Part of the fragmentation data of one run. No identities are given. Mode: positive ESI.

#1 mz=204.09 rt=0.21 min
<productMz>185.998 125.961 168.005 137.989 161.994 176.042 144.033 162.993</productMz>
<intensity>100.0 63.1 35.0 10.9 7.5 6.1 4.4 4.2</intensity>

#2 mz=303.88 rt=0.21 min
<productMz>262.818 283.233 292.059 280.696 285.050 286.041</productMz>
<intensity>100.0 49.0 25.2 17.7 5.5 4.5</intensity>

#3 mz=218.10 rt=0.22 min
<productMz>167.939 176.888 185.983 199.949 125.926 189.968 175.990 138.015 172.052 200.934 159.068</productMz>
<intensity>100.0 81.6 61.1 50.8 23.1 22.9 15.0 14.4 7.6 6.1 5.0</intensity>

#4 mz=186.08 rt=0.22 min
<productMz>167.953 143.885 125.894 137.940 141.863 126.970 140.006 156.027 144.941</productMz>
<intensity>100.0 32.5 29.5 12.7 11.4 10.0 6.8 4.7 4.2</intensity>

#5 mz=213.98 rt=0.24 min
<productMz>172.875 196.079 127.986 186.008 172.060 168.076 185.079 195.118 197.145 154.129 182.059 155.110 199.153 187.125</productMz>
<intensity>100.0 39.9 26.9 22.3 14.1 10.1 9.1 8.7 8.6 6.4 6.0 5.8 5.7 4.6</intensity>

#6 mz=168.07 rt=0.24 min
<productMz>125.948 149.971 139.935 123.956 137.965 122.070 97.947</productMz>
<intensity>100.0 35.7 10.3 9.2 8.5 4.7 4.7</intensity>

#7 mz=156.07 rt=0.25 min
<productMz>113.917 137.916 109.934 127.986 114.851 95.973 139.050 96.919</productMz>
<intensity>100.0 55.8 23.5 18.2 11.0 9.9 6.0 4.4</intensity>

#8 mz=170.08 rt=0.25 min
<productMz>152.009 127.961 109.950 110.907 152.993 124.011 142.096 129.038 148.902 126.098 150.089 82.009</productMz>
<intensity>100.0 83.5 19.9 15.9 9.2 6.9 6.8 6.8 5.7 5.0 4.4 4.1</intensity>

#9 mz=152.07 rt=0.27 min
<productMz>109.906 82.913 133.884 123.976 110.942 108.948 134.986 124.957</productMz>
<intensity>100.0 42.4 28.1 25.0 16.4 8.0 7.7 6.3</intensity>

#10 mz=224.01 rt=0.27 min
<productMz>182.852 205.979 205.064 178.021 196.141 164.997 163.023 181.914 195.061 179.068 164.028 181.127 154.122 152.057</productMz>
<intensity>100.0 59.1 33.0 21.4 20.4 20.4 16.8 11.5 11.1 7.9 7.0 6.7 6.6 5.4</intensity>

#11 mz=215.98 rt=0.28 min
<productMz>174.899 198.068 187.987 183.989 197.122 199.062 170.189 174.062 156.130 127.957 144.067 172.093 157.104 176.135</productMz>
<intensity>100.0 45.3 19.4 16.3 16.2 16.1 14.3 12.6 10.3 8.6 8.4 7.7 7.4 7.2</intensity>

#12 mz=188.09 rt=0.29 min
<productMz>169.964 125.978 146.108 141.919 160.139 144.042 128.144 110.967 151.988 83.867 156.050 171.087 161.171 59.916</productMz>
<intensity>100.0 45.4 22.6 13.6 11.6 11.5 9.7 8.3 8.3 6.7 6.6 5.9 5.6 4.7</intensity>

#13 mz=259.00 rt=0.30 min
<productMz>217.806 241.073 230.928 216.961 199.143 213.127 235.810 240.102 214.962 223.129 216.075 200.994 200.013 187.206</productMz>
<intensity>100.0 53.1 17.7 15.3 14.9 14.4 11.1 10.1 9.4 6.8 6.4 6.4 6.3 6.3</intensity>

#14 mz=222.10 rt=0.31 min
<productMz>204.018 179.977 194.108 148.034 204.878 176.095 180.972 129.922 178.123 189.916 162.000 115.975 88.017 144.144</productMz>
<intensity>100.0 35.6 32.5 22.9 19.1 18.8 15.5 14.7 14.2 12.6 12.4 11.5 7.5 7.5</intensity>

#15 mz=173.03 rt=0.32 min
<productMz>131.846 154.944</productMz>
<intensity>100.0 16.2</intensity>

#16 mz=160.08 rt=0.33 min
<productMz>141.992 113.932 117.946 132.095 127.873 143.028 87.926 144.890 77.976 87.014 119.076 116.954 59.979 103.945</productMz>
<intensity>100.0 80.3 53.6 42.0 26.5 19.2 18.6 9.6 8.5 7.6 6.5 6.2 5.9 5.7</intensity>

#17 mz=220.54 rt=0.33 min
<productMz>178.970 203.003 202.050 178.044 193.052 192.150 175.081 160.999 177.100 165.052 176.180 188.077 159.981 162.089</productMz>
<intensity>100.0 94.3 90.7 77.9 53.6 46.9 32.5 28.8 20.7 16.9 16.1 15.8 15.1 14.2</intensity>

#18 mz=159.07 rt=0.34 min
<productMz>96.870 140.984 113.003 127.076 99.035 114.884 118.014 130.947 103.109 101.984 116.933 108.912 141.961 82.988</productMz>
<intensity>100.0 93.3 27.8 25.0 24.5 22.4 11.8 10.7 8.4 8.4 7.9 6.5 6.0 5.7</intensity>

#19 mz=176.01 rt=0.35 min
<productMz>157.982 148.077 133.959 147.172 129.993 159.154 154.899 148.939 132.915 105.914 145.964 131.979 108.980 161.169</productMz>
<intensity>100.0 88.6 48.4 41.6 39.8 36.3 29.8 22.3 17.3 15.0 14.0 12.3 12.1 11.8</intensity>

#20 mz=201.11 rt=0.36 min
<productMz>182.958 159.820 128.908 173.055 159.032 154.992 110.958 165.165 157.021 174.211 155.963</productMz>
<intensity>100.0 47.6 40.5 17.3 15.1 13.4 11.3 5.9 5.7 4.8 4.4</intensity>

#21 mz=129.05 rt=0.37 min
<productMz>110.913 82.969 86.890 97.028 100.881 101.939 111.944 85.910 67.004</productMz>
<intensity>100.0 52.2 36.2 18.5 17.2 14.9 9.6 5.3 4.3</intensity>

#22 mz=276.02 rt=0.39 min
<productMz>258.096 257.181 234.946 248.235 234.127 215.132 230.930 220.219 176.072 214.013 247.145 230.155 204.203 232.079</productMz>
<intensity>100.0 38.9 32.8 30.4 30.3 24.2 21.2 17.0 16.1 15.6 14.2 12.5 8.8 8.3</intensity>

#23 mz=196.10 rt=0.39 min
<productMz>178.049 154.890 154.017 178.960 168.134 137.117 153.103 164.184 150.136 152.043 136.089 150.973 140.112 161.109</productMz>
<intensity>100.0 82.9 79.5 31.0 29.7 17.4 15.4 14.1 13.1 12.4 11.4 9.3 6.4 6.0</intensity>

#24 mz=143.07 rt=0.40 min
<productMz>124.934 97.086 101.921 114.939 110.930 100.877 82.927</productMz>
<intensity>100.0 29.2 19.2 10.7 9.4 7.3 6.9</intensity>

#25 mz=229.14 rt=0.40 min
<productMz>211.013 187.899 146.975 201.057 129.032 187.023 170.118 155.168 183.045 197.095 185.229 193.064</productMz>
<intensity>100.0 24.1 15.9 15.1 13.6 12.4 8.7 6.2 5.9 5.6 5.0 4.1</intensity>

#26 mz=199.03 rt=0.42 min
<productMz>181.053 157.948 163.067 171.163 153.049 182.086 96.972 83.008 139.037 121.074 81.086 107.092 157.105 141.129</productMz>
<intensity>100.0 45.0 27.9 23.1 20.3 17.8 17.8 17.8 12.9 12.1 11.2 10.8 9.7 8.5</intensity>

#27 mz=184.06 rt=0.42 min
<productMz>141.932 165.973 142.897 138.073 123.998 155.969 167.124 124.964 152.034 111.920 95.114 102.092 126.025 113.952</productMz>
<intensity>100.0 77.4 36.9 19.5 14.9 12.9 12.6 11.2 7.7 6.6 5.7 5.5 5.5 5.1</intensity>

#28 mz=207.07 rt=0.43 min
<productMz>189.038 165.028 179.151 151.161 161.069 189.968 146.993 139.071 135.105 174.998 136.925 96.928 163.183 109.072</productMz>
<intensity>100.0 44.5 38.6 21.2 16.8 14.3 9.4 7.2 6.7 6.7 6.5 5.6 5.3 4.6</intensity>

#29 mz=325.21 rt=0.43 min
<productMz>269.122 268.210 307.053 267.083 283.046 219.185 265.315 284.110 281.291 260.971</productMz>
<intensity>100.0 27.6 26.3 9.0 8.5 8.5 7.0 6.1 6.0 4.7</intensity>

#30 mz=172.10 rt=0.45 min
<productMz>153.978 130.858 129.984 125.914 111.962 144.003 115.997 154.848 90.046 113.037 140.085 96.022 95.073 128.004</productMz>
<intensity>100.0 68.1 66.4 29.7 25.3 24.4 17.9 14.3 8.2 7.4 6.8 5.7 5.5 5.2</intensity>

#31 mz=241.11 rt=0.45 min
<productMz>223.068 199.166 209.144 195.173 196.081 213.183 199.983 185.082 180.851 167.161 204.764 182.170 183.094</productMz>
<intensity>100.0 17.7 13.8 13.3 12.2 11.7 7.2 6.9 6.3 5.8 4.9 4.5 4.2</intensity>

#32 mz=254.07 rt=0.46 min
<productMz>236.053 208.187 194.014 147.992 129.959 235.210 87.876 170.013 212.069 207.159 180.092 209.062 236.981 218.138</productMz>
<intensity>100.0 32.6 25.5 23.1 20.3 19.2 15.5 15.2 14.7 14.3 13.7 10.7 10.1 9.5</intensity>

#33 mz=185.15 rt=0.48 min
<productMz>166.979 149.029 143.867 138.991 140.937 156.943 143.057 124.941 152.916 168.144 128.886 97.091 93.106 70.948</productMz>
<intensity>100.0 33.0 26.2 15.5 15.4 15.1 13.8 8.4 6.6 6.4 6.1 5.8 4.8 4.5</intensity>

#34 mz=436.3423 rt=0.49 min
<productMz>391.067 418.121 364.101 418.909 397.786 390.337 391.660 405.933 358.737 373.362 395.370 149.069 282.177</productMz>
<intensity>100.0 18.0 11.8 11.7 9.3 8.8 7.4 7.2 4.8 4.7 4.6 4.2 4.1</intensity>

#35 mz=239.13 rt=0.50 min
<productMz>221.017 197.094 179.053 193.146 211.088 194.968 197.984 203.102 194.231 207.138 221.971 175.216 110.991 196.175</productMz>
<intensity>100.0 20.5 17.3 15.3 11.7 10.5 10.5 9.8 6.6 6.1 5.6 5.4 5.4 5.4</intensity>

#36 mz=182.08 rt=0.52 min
<productMz>164.036 139.980 164.911 154.142 150.091 122.090 138.021 136.168 141.028 126.045 137.075 167.099 96.005 110.041</productMz>
<intensity>100.0 48.2 30.6 25.9 19.4 16.4 16.1 15.6 13.4 13.0 8.1 8.1 7.6 5.5</intensity>

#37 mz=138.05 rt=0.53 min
<productMz>95.879 96.967 109.964 119.883 121.012 111.048 81.943 94.984</productMz>
<intensity>100.0 28.7 25.6 24.9 16.8 10.2 5.4 4.6</intensity>

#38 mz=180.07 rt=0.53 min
<productMz>161.986 138.053 163.016 152.085 139.038 110.065 124.026 157.156 137.097 134.041 120.004 97.912 107.076 104.988</productMz>
<intensity>100.0 84.8 46.6 36.5 23.2 18.7 18.4 17.1 17.0 10.3 10.0 8.7 7.4 7.0</intensity>

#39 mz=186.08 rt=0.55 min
<productMz>167.872 143.952 125.877 126.945 141.884 138.011 139.948 158.050</productMz>
<intensity>100.0 33.3 22.6 9.4 7.8 7.7 7.0 4.2</intensity>

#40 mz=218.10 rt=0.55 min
<productMz>167.856 200.038 185.924 176.810 126.069 190.089 138.016 176.026 172.120 157.969 200.814 150.019 173.958 175.049</productMz>
<intensity>100.0 66.4 50.7 46.1 33.1 29.6 19.2 15.5 15.3 12.3 10.2 8.3 8.3 8.2</intensity>

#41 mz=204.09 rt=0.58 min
<productMz>186.053 168.015 125.887 137.996 161.964 176.114 158.042</productMz>
<intensity>100.0 48.6 48.2 11.9 7.8 7.1 4.9</intensity>

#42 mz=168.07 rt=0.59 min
<productMz>125.955 149.947 140.028 123.910 137.950 150.922 126.835</productMz>
<intensity>100.0 42.1 17.2 9.9 8.4 5.0 4.9</intensity>

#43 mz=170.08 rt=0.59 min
<productMz>151.961 127.923 109.926 142.012 110.941 124.094 126.031 59.914 153.077 108.905</productMz>
<intensity>100.0 76.2 19.2 17.5 16.5 8.6 6.5 5.9 5.8 4.5</intensity>

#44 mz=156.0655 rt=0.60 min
<productMz>113.947 137.933 109.939 128.008 139.121 96.007 114.899</productMz>
<intensity>100.0 60.1 25.7 18.7 7.0 5.0 4.8</intensity>

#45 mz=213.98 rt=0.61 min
<productMz>196.010 172.861 158.044 195.196 128.034 185.975 168.119 172.008 199.210 142.132 192.990 169.093 165.989 184.136</productMz>
<intensity>100.0 68.7 48.5 45.0 41.1 41.0 24.5 19.5 19.4 18.5 15.7 12.8 11.4 11.2</intensity>

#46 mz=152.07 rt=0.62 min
<productMz>109.917 133.975 123.919 82.866 125.116 135.121 111.055</productMz>
<intensity>100.0 48.1 24.1 21.4 16.2 15.9 15.9</intensity>

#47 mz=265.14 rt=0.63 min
<productMz>247.063 218.988 205.033 248.060 209.049 223.883 229.090 163.207 237.078 152.918 202.967 180.902 191.151 206.160</productMz>
<intensity>100.0 24.9 14.1 14.1 10.6 9.4 9.4 8.7 7.4 5.9 5.6 5.5 5.2 5.0</intensity>

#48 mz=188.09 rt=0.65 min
<productMz>169.976 125.834 171.100 160.032 146.022 141.958 127.997 155.996 146.941 110.964 143.914 160.929 132.137 152.084</productMz>
<intensity>100.0 33.8 20.2 17.2 15.7 15.3 14.2 14.0 13.2 8.7 7.3 6.5 5.3 5.3</intensity>

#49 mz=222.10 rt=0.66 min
<productMz>204.047 148.061 129.992 180.023 176.098 116.105 162.088 88.044 193.872 178.129 144.053 112.003 207.049</productMz>
<intensity>100.0 38.7 21.1 16.6 16.1 13.9 7.4 7.3 7.1 5.9 4.9 4.3 4.2</intensity>

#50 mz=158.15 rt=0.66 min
<productMz>116.858 102.047 139.924 116.033 112.021 98.078 140.949 88.028</productMz>
<intensity>100.0 46.1 28.8 10.5 8.7 5.5 5.1 4.2</intensity>

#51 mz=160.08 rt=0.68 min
<productMz>141.925 132.171 114.022 128.062 97.969 142.952 118.018 100.075 101.942 85.868 145.030 104.005</productMz>
<intensity>100.0 35.6 27.3 24.7 23.8 19.4 11.7 10.5 9.0 6.2 5.0 4.9</intensity>

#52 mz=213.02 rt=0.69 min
<productMz>195.031 167.018 184.999 153.124 194.000 154.076 169.196 171.899 170.991 170.058 125.082 180.924 149.077 196.008</productMz>
<intensity>100.0 26.1 19.9 15.6 14.6 10.1 9.6 8.4 7.9 7.9 7.3 6.8 6.7 5.6</intensity>

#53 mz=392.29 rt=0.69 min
<productMz>374.053 166.903 150.007 278.828 350.922 332.992 280.060 167.998 246.196 208.096 359.864 216.924 291.918 305.173</productMz>
<intensity>100.0 45.1 30.6 25.3 23.9 23.5 13.7 13.3 12.1 11.1 10.6 10.0 8.7 7.9</intensity>

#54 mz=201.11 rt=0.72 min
<productMz>183.037 159.952 128.890 154.994 158.984 173.008 156.001 140.995 169.209 101.030 165.162 173.938</productMz>
<intensity>100.0 46.9 44.3 15.9 14.6 12.4 10.7 8.8 8.1 7.5 6.0 4.3</intensity>

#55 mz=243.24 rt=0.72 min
<productMz>225.113 198.220 201.091 215.132 201.935 210.997 216.163 197.135 207.246 226.027 228.027 96.998 172.046 169.003</productMz>
<intensity>100.0 59.0 39.9 32.8 25.5 21.1 18.9 18.1 12.8 9.8 7.9 7.0 6.5 6.1</intensity>

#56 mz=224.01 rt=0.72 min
<productMz>205.996 182.891 205.132 165.078 163.091 177.972 164.107 195.070 179.800 181.994 191.949 196.174 177.153 127.969</productMz>
<intensity>100.0 86.1 45.2 31.1 28.3 20.4 19.8 18.1 13.8 13.3 11.9 11.3 10.1 9.9</intensity>

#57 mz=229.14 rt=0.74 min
<productMz>211.026 146.936 201.072 128.972 187.883 170.135 193.147 183.155 202.084 214.228 153.081 211.949 186.191</productMz>
<intensity>100.0 35.5 20.4 19.0 9.0 6.9 6.8 6.4 5.9 5.7 5.4 4.8 4.7</intensity>

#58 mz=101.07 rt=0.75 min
<productMz>83.015 73.045 73.935</productMz>
<intensity>100.0 21.5 9.7</intensity>

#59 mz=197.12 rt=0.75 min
<productMz>178.982 155.065 180.034 168.956 155.965 151.967 135.062 151.078 160.884 137.166 123.098 81.004 140.967 119.125</productMz>
<intensity>100.0 24.2 13.0 12.1 10.7 10.2 10.1 8.5 8.0 7.6 7.3 7.3 6.5 4.6</intensity>

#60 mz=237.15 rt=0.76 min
<productMz>218.990 209.033 177.157 194.924 153.202 178.923 220.126 195.819 191.159 192.995 191.807 201.204 178.227 167.091</productMz>
<intensity>100.0 48.5 18.4 15.8 10.7 10.2 9.9 9.5 8.8 7.4 7.1 5.9 5.4 4.2</intensity>

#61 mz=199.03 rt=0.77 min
<productMz>181.053 157.956 96.936 120.990 83.000 163.018 94.977 157.038 107.108 111.042 68.917 124.994 80.904 182.034</productMz>
<intensity>100.0 40.8 21.7 21.7 20.2 18.3 14.9 14.0 12.1 12.1 10.6 9.4 9.3 8.4</intensity>

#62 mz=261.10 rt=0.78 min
<productMz>219.164 243.026 156.101 215.086 233.174 200.964 224.997 157.168 216.123 217.056 244.122 219.983</productMz>
<intensity>100.0 54.7 18.8 17.9 13.3 13.2 12.6 9.7 8.2 8.1 6.5 6.2</intensity>

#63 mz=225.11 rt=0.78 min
<productMz>206.813 197.000 183.050 183.917 128.131 178.927 165.022 169.020 161.067 208.131 150.940 165.916 163.881 181.236</productMz>
<intensity>100.0 54.4 42.7 40.7 30.6 30.2 27.9 21.2 19.9 18.4 15.7 15.7 12.9 12.8</intensity>

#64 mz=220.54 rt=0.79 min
<productMz>203.085 201.982 178.064 178.970 175.041 193.116 176.073 160.999 191.991 173.989 151.004 124.025 179.961 172.846</productMz>
<intensity>100.0 81.5 42.3 40.1 24.5 23.5 21.3 19.4 18.8 14.3 10.9 9.1 8.5 8.2</intensity>

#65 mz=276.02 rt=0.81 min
<productMz>258.210 256.824 232.028 217.191 234.067 259.012 248.314 231.059 235.139 173.217 216.062 229.122 230.154 247.749</productMz>
<intensity>100.0 29.5 27.8 18.5 16.9 16.6 16.3 14.7 14.1 12.6 11.6 10.5 9.9 9.1</intensity>

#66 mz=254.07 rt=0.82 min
<productMz>235.963 148.012 235.178 87.941 130.071 162.089 226.123 180.113 212.108 170.001 237.084 208.018 193.054 213.028</productMz>
<intensity>100.0 50.3 44.6 37.7 34.3 33.8 31.6 28.1 23.3 22.2 18.3 17.2 15.0 14.5</intensity>

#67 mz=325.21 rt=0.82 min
<productMz>269.157 268.215 307.085 289.142 278.901 283.800</productMz>
<intensity>100.0 28.1 17.6 14.8 7.7 4.5</intensity>

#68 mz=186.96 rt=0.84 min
<productMz>168.919 114.889 168.087 142.924 127.051 96.871 159.086 150.964 163.942 154.984 141.041 126.022 140.112 145.020</productMz>
<intensity>100.0 28.2 28.2 27.4 23.2 22.4 19.0 13.7 13.6 11.3 10.6 8.5 8.5 7.9</intensity>

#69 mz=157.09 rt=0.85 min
<productMz>138.984 110.965 114.977 120.982 139.934 96.889 113.113 129.053 124.859 94.892 114.044</productMz>
<intensity>100.0 14.9 13.9 9.1 8.4 7.6 7.1 6.4 5.5 4.9 4.4</intensity>

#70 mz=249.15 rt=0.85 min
<productMz>231.078 206.893 213.045 188.953 220.999 232.107 181.069 204.158 187.231 203.055 137.058 118.972 222.061 224.858</productMz>
<intensity>100.0 32.8 22.0 17.5 13.6 13.6 7.4 5.8 5.7 5.5 5.2 4.5 4.3 4.3</intensity>

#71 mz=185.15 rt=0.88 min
<productMz>167.017 149.046 143.854 140.939 167.900 139.159 125.007 142.954 70.909 111.000 123.119 158.184</productMz>
<intensity>100.0 25.4 25.0 19.2 14.8 10.1 9.5 8.9 7.0 5.1 5.0 4.4</intensity>

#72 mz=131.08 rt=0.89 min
<productMz>113.053 89.962 113.937 84.961 87.024 110.030 85.953 87.905 74.970 98.901 72.013 89.068</productMz>
<intensity>100.0 92.0 67.4 65.2 21.7 13.5 12.4 8.7 6.7 5.2 5.1 4.8</intensity>

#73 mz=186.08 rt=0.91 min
<productMz>167.915 143.922 125.971 142.035 169.129 150.110 127.007 137.937 139.958 158.078 156.005 124.018 59.985</productMz>
<intensity>100.0 36.8 30.4 12.9 10.8 9.9 8.7 7.3 7.2 6.8 6.0 5.1 4.6</intensity>

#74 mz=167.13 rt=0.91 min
<productMz>110.988 124.960 125.829 148.971 138.990 139.973 149.959 120.968 84.015 123.106 107.068</productMz>
<intensity>100.0 97.8 63.9 46.7 26.0 23.2 16.7 13.7 5.8 5.5 5.3</intensity>

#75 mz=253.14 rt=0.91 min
<productMz>234.951 207.085 225.028 197.187 211.996 209.036 182.210 162.102 193.219 151.093 142.934 137.094 236.049 211.135</productMz>
<intensity>100.0 19.5 16.2 14.5 11.5 10.3 7.8 7.3 6.4 6.3 5.9 4.8 4.8 4.6</intensity>

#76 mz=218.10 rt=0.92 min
<productMz>199.966 176.912 167.882 186.121 176.079 125.912 190.020 201.110 172.074 155.992 138.042 182.121 158.944 199.022</productMz>
<intensity>100.0 91.9 71.2 34.3 32.0 25.4 24.9 21.6 20.2 8.4 8.3 8.0 6.1 5.2</intensity>

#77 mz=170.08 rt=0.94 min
<productMz>127.920 151.998 109.966 141.932 152.957 110.874 123.994 125.899 112.070 97.916 108.940 59.950 140.029</productMz>
<intensity>100.0 95.2 30.7 25.3 25.1 15.6 13.6 13.1 8.9 7.8 6.8 6.3 4.0</intensity>

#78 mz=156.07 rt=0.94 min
<productMz>113.922 137.963 109.913 127.959 95.994 138.857 123.926</productMz>
<intensity>100.0 71.1 32.7 25.1 10.7 8.9 6.3</intensity>

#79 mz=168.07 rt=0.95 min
<productMz>125.969 149.939 140.058 124.046 107.942 150.929 138.058 98.008 121.889 111.991</productMz>
<intensity>100.0 59.9 21.0 10.3 7.4 7.3 6.9 5.5 4.5 4.3</intensity>

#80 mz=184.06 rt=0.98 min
<productMz>141.974 165.930 167.106 125.130 138.057 124.020 156.096 113.956 125.954 151.990 139.873 111.986</productMz>
<intensity>100.0 66.1 15.8 13.7 11.2 8.7 7.9 5.9 5.8 5.6 5.4 4.2</intensity>

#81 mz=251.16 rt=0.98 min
<productMz>233.173 205.044 191.081 209.075 234.227 175.140 193.130 164.987 223.175 210.054 181.228 179.094 123.046 206.987</productMz>
<intensity>100.0 15.8 12.9 10.9 10.8 8.1 6.7 6.4 6.3 5.8 5.0 4.9 4.8 4.8</intensity>

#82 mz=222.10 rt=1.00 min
<productMz>204.006 148.004 130.095 116.048 88.030 144.079 178.079 180.014 98.078 161.993</productMz>
<intensity>100.0 50.3 34.1 16.5 10.9 9.5 8.2 8.2 8.1 4.0</intensity>

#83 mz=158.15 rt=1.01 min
<productMz>116.849 101.957 106.863 139.885 141.087 116.014 111.943</productMz>
<intensity>100.0 53.3 21.7 16.2 6.5 6.1 5.5</intensity>

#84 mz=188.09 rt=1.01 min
<productMz>169.930 146.026 141.864 125.870 171.009 156.019 109.980 111.042 83.968 128.036 130.004 129.024 151.991 143.995</productMz>
<intensity>100.0 31.8 21.0 19.1 18.3 10.2 9.6 8.0 7.7 7.1 7.0 6.6 6.5 5.6</intensity>

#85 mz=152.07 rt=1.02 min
<productMz>109.951 133.897 83.076 125.027 124.072 135.008 111.025 112.079 108.957 96.080 97.113</productMz>
<intensity>100.0 41.7 20.3 16.6 16.1 13.8 13.0 10.5 5.9 4.7 4.7</intensity>

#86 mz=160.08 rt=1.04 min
<productMz>142.028 128.048 132.035 118.070 114.005 117.100 98.908 143.101 119.057 98.065 88.006 112.028 144.025 111.041</productMz>
<intensity>100.0 50.1 41.3 25.9 19.4 17.5 16.1 15.0 12.3 9.2 6.7 5.4 4.8 4.5</intensity>

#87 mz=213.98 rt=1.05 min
<productMz>195.989 172.846 157.959 195.103 186.015 177.101 154.048 140.843 128.089 168.128 168.983 196.822 166.974 154.897</productMz>
<intensity>100.0 68.2 67.4 48.8 35.5 30.8 29.2 24.3 23.3 16.1 14.1 13.0 12.1 12.0</intensity>

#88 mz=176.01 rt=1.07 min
<productMz>158.049 158.975 148.036 133.839 129.978 134.853 116.068 131.971 113.958 157.154 161.116 117.052 144.043 140.071</productMz>
<intensity>100.0 35.5 35.0 34.1 20.8 19.7 15.1 9.7 9.4 9.3 6.8 6.7 6.3 6.2</intensity>

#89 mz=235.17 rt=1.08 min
<productMz>217.083 179.141 193.048 207.135 189.040 217.881 163.016 165.021 191.066 138.884 177.078</productMz>
<intensity>100.0 40.2 29.1 26.9 23.5 8.2 6.5 5.9 5.6 4.9 4.1</intensity>

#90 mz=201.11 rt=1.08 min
<productMz>182.911 129.036 159.965 172.989 159.003 155.007 110.990 147.037 127.058 183.981 174.187</productMz>
<intensity>100.0 52.2 17.6 13.1 9.6 8.6 7.2 7.0 6.6 5.8 4.7</intensity>

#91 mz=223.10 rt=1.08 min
<productMz>205.041 177.039 163.028 194.997 148.102 181.114 203.989 149.004 192.927 187.187 165.150 181.958 178.058 130.051</productMz>
<intensity>100.0 45.5 30.6 14.6 11.2 10.9 7.5 7.1 6.7 6.3 6.2 5.7 5.4 5.0</intensity>

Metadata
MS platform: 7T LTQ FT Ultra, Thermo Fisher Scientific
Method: reverse phase LC, positive ESI, FT-ICR
Run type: pooled QC
Project: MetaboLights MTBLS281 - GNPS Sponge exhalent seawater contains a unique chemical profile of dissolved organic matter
